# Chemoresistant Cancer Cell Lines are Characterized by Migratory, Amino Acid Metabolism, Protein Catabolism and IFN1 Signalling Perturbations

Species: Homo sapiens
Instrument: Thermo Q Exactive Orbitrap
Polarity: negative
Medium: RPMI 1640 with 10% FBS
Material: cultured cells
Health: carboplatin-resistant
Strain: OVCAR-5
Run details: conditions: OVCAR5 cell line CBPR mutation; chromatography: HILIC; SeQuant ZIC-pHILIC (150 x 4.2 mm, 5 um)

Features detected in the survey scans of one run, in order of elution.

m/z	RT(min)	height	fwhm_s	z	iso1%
100.001	15.78	1.7e6	41	-	-
150.962	15.78	9.9e5	23	-	-
188.922	15.78	9.9e5	39	-	-
789.402	15.78	9.2e5	7	-	-
680.809	15.78	6.6e5	6	-	-
772.243	15.78	6.6e5	24	-	-
736.796	15.79	2.0e6	27	-	-
758.778	15.79	2.0e6	5	-	-
613.297	15.79	1.3e6	29	-	-
91.639	15.79	1.1e6	29	-	-
655.289	15.79	9.2e5	8	-	-
208.954	15.79	8.6e5	38	-	-
906.733	15.79	8.5e5	13	-	-
454.352	15.79	6.3e5	18	-	-
895.743	15.79	5.9e5	11	-	-
825.224	15.79	5.1e5	4	-	-
897.706	15.81	1.8e6	20	-	-
485.853	15.81	1.7e6	35	1	49
877.707	15.81	1.4e6	25	-	-
813.734	15.81	1.3e6	15	-	-
809.788	15.81	1.0e6	16	-	-
169.849	15.81	8.9e5	12	-	-
1116.637	15.81	8.9e5	20	-	-
745.816	15.81	8.3e5	21	-	-
928.716	15.81	8.3e5	14	-	-
560.816	15.81	7.8e5	22	-	-
160.849	15.81	7.6e5	12	-	-
380.890	15.81	6.0e5	25	-	-
737.301	15.81	5.4e5	7	-	-
301.766	15.81	5.3e5	8	-	-
305.763	15.81	5.0e5	5	-	-
402.871	15.82	2.5e6	34	-	-
683.816	15.82	1.9e6	20	-	-
599.832	15.82	1.9e6	29	-	-
183.984	15.82	1.8e6	33	-	-
493.868	15.82	1.6e6	13	-	-
202.952	15.82	1.1e6	44	-	-
633.297	15.82	8.8e5	28	-	-
102.990	15.82	8.2e5	51	-	-
227.201	15.82	7.4e5	256	-	-
569.334	15.82	7.3e5	16	-	-
932.691	15.82	5.7e5	11	-	-
100.996	15.82	4.9e5	17	-	-
249.781	15.82	4.0e5	5	-	-
674.795	15.84	2.2e6	31	-	-
683.439	15.84	1.6e6	10	-	-
983.670	15.84	1.4e6	21	-	-
185.971	15.84	1.3e6	44	-	-
730.785	15.84	1.2e6	15	-	-
875.732	15.84	1.1e6	18	-	-
866.716	15.84	1.1e6	19	-	-
315.401	15.84	8.6e5	24	-	-
357.907	15.84	8.2e5	32	-	-
724.773	15.84	7.8e5	8	-	-
666.780	15.84	7.6e5	28	-	-
893.769	15.84	7.5e5	24	-	-
792.246	15.84	6.8e5	11	-	-
702.791	15.84	6.5e5	13	-	-
959.713	15.84	5.6e5	12	-	-
303.908	15.85	2.0e6	22	-	-
749.760	15.85	1.6e6	22	-	-
725.805	15.85	1.1e6	28	-	-
228.893	15.85	9.4e5	8	-	-
146.979	15.85	9.0e5	39	-	-
314.917	15.85	8.4e5	34	-	-
751.448	15.85	7.2e5	13	-	-
432.870	15.85	5.8e5	33	-	-
143.991	15.85	5.8e5	34	-	-
619.841	15.85	5.8e5	7	-	-
154.062	15.85	5.8e5	15	-	-
663.805	15.87	2.4e6	29	-	-
601.804	15.87	2.3e6	28	-	-
205.966	15.87	1.8e6	31	-	-
760.751	15.87	1.4e6	24	-	-
855.722	15.87	1.2e6	15	-	-
560.316	15.87	1.1e6	22	-	-
719.262	15.87	1.0e6	20	-	-
527.340	15.87	9.5e5	16	2	62
767.414	15.87	8.6e5	27	-	-
569.833	15.87	6.1e5	22	-	-
474.860	15.87	5.3e5	15	-	-
158.944	15.87	5.0e5	11	-	-
705.796	15.88	2.0e6	24	-	-
112.040	15.88	1.6e6	34	-	-
379.888	15.88	1.3e6	34	-	-
686.279	15.88	1.1e6	28	2	82
703.824	15.88	1.0e6	20	-	-
727.778	15.88	9.9e5	20	-	-
228.975	15.88	7.1e5	7	-	-
948.724	15.88	6.8e5	11	-	-
591.816	15.88	6.4e5	19	-	-
268.909	15.88	6.1e5	36	-	-
558.342	15.88	5.2e5	8	-	-
163.994	15.88	3.6e5	26	-	-
641.824	15.90	1.7e6	31	-	-
409.886	15.90	1.4e6	31	-	-
164.964	15.90	1.1e6	37	-	-
379.386	15.90	8.0e5	26	-	-
692.832	15.90	5.7e5	15	-	-
103.412	15.90	5.3e5	16	-	-
188.962	15.90	4.9e5	8	-	-
695.306	15.90	4.6e5	9	-	-
577.850	15.90	4.1e5	7	-	-
802.742	15.91	2.5e6	28	-	-
190.018	15.91	2.1e6	28	-	-
747.787	15.91	1.8e6	14	-	-
535.859	15.91	1.2e6	18	-	-
390.378	15.91	1.2e6	26	2	78
820.779	15.91	8.0e5	11	-	-
418.903	15.91	6.9e5	38	-	-
290.932	15.91	6.0e5	26	-	-
748.287	15.91	5.0e5	11	-	-
844.725	15.93	2.3e6	28	-	-
190.943	15.93	2.0e6	43	-	-
714.815	15.93	1.1e6	24	-	-
485.351	15.93	8.7e5	24	-	-
269.942	15.93	6.5e5	13	-	-
212.000	15.93	6.2e5	24	-	-
652.812	15.94	1.9e6	29	-	-
588.840	15.94	1.4e6	18	-	-
754.081	15.94	1.1e6	19	-	-
661.833	15.94	9.5e5	18	-	-
756.805	15.94	8.1e5	27	-	-
966.761	15.94	6.9e5	13	-	-
305.763	15.94	6.6e5	20	-	-
871.789	15.94	4.3e5	9	-	-
853.751	15.96	9.7e5	26	-	-
851.778	15.96	8.1e5	26	-	-
362.890	15.96	6.2e5	35	-	-
648.118	15.96	6.2e5	18	-	-
767.799	15.96	5.8e5	7	-	-
655.788	15.96	4.8e5	4	-	-
96.988	15.97	2.1e6	49	-	-
580.316	15.97	1.2e6	15	2	54
732.093	15.97	9.1e5	28	-	-
538.333	15.97	6.2e5	15	-	-
405.659	15.97	4.4e5	10	-	-
642.324	15.97	4.1e5	11	-	-
101.989	15.99	1.2e6	38	-	-
622.316	15.99	7.5e5	11	-	-
228.969	15.99	6.7e5	20	-	-
666.280	16.00	1.4e6	24	-	-
323.903	16.00	7.1e5	30	-	-
664.305	16.00	5.1e5	11	-	-
100.972	16.00	4.5e5	33	-	-
451.877	16.03	2.0e6	31	-	-
482.877	16.03	6.4e5	20	-	-
906.731	16.03	6.3e5	11	-	-
337.897	16.03	5.8e5	13	-	-
932.693	16.03	5.2e5	8	-	-
228.901	16.03	5.2e5	10	-	-
789.401	16.05	7.5e5	15	-	-
454.352	16.05	5.4e5	7	-	-
124.972	16.06	5.1e5	25	-	-
337.396	16.08	1.0e6	5	-	-
162.974	16.08	6.9e5	6	-	-
269.927	16.08	5.0e5	5	-	-
619.841	16.08	4.9e5	11	-	-
100.997	16.08	4.7e5	28	-	-
516.352	16.08	4.0e5	9	-	-
864.719	16.09	9.4e5	9	-	-
586.819	16.12	5.9e5	13	-	-
463.369	16.12	3.8e5	5	-	-
460.847	16.14	1.6e6	16	-	-
134.973	16.14	9.1e5	28	-	-
683.764	16.14	7.4e5	14	-	-
670.803	16.14	6.8e5	9	-	-
767.739	16.14	5.4e5	15	-	-
89.022	16.14	3.3e5	26	-	-
555.813	16.15	1.9e6	10	-	-
577.802	16.15	1.5e6	15	-	-
513.828	16.15	1.4e6	15	-	-
661.775	16.15	1.2e6	11	-	-
343.877	16.15	1.0e6	15	-	-
747.739	16.15	8.1e5	5	-	-
324.384	16.15	6.2e5	10	2	52
681.794	16.15	5.8e5	13	-	-
188.971	16.15	5.3e5	8	-	-
617.820	16.15	4.8e5	15	-	-
739.496	16.15	4.2e5	10	-	-
128.035	16.15	3.8e5	5	-	-
566.810	16.15	3.5e5	8	-	-
407.865	16.17	2.3e6	16	-	-
447.835	16.17	1.9e6	12	-	-
966.663	16.17	1.2e6	8	-	-
544.829	16.17	1.1e6	9	-	-
478.835	16.17	8.5e5	8	-	-
714.757	16.17	7.7e5	7	-	-
472.338	16.17	4.6e5	5	-	-
672.769	16.17	4.6e5	11	-	-
266.912	16.17	4.5e5	10	-	-
264.923	16.17	4.4e5	15	-	-
299.880	16.17	4.1e5	8	-	-
128.980	16.17	3.5e5	8	-	-
471.837	16.18	2.3e6	12	-	-
988.646	16.18	2.1e6	14	-	-
860.700	16.18	1.8e6	16	-	-
489.826	16.18	1.8e6	9	-	-
588.792	16.18	1.3e6	15	-	-
630.784	16.18	1.2e6	12	-	-
